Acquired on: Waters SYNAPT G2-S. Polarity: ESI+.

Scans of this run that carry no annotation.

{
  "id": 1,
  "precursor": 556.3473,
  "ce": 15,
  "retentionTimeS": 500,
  "peaks": [[321.1798, 1], [556.3475, 100]]
}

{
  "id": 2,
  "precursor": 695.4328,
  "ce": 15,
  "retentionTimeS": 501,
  "peaks": [[695.4332, 100], [695.7537, 2], [695.7669, 2]]
}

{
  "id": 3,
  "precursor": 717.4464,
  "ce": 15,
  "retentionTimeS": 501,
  "peaks": [[716.4411, 1], [717.4457, 100]]
}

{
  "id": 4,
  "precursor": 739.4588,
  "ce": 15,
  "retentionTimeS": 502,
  "peaks": [[738.4592, 1], [738.7790, 1], [738.9351, 1], [738.9537, 1], [739.1229, 1], [739.4583, 100], [739.6860, 1], [739.7912, 4], [739.8916, 1], [739.9191, 1]]
}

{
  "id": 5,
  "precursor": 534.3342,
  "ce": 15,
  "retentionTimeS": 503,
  "peaks": [[534.3345, 100], [534.6586, 26]]
}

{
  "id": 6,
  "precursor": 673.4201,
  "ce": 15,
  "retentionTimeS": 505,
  "peaks": [[673.4199, 100]]
}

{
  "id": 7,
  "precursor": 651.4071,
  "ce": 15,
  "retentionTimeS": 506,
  "peaks": [[651.4068, 100], [651.7357, 2]]
}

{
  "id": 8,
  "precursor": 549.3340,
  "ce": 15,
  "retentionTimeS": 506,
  "peaks": [[89.0585, 1], [227.1214, 1], [397.2218, 1], [407.2549, 1], [505.2281, 1], [516.4710, 1], [520.7881, 1], [531.0779, 1], [536.8190, 1], [549.3333, 100]]
}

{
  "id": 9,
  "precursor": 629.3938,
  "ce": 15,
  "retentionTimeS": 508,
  "peaks": [[628.0470, 1], [629.3940, 100]]
}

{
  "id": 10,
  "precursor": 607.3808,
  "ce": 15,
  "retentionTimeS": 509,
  "peaks": [[607.3811, 100], [607.7017, 1], [607.7181, 1]]
}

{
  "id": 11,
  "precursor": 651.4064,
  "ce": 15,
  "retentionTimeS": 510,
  "peaks": [[650.7283, 1], [651.0626, 1], [651.4061, 100], [651.4579, 1], [651.7346, 4]]
}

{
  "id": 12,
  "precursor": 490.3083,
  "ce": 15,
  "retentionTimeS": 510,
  "peaks": [[105.8752, 1], [184.0717, 1], [490.3083, 100]]
}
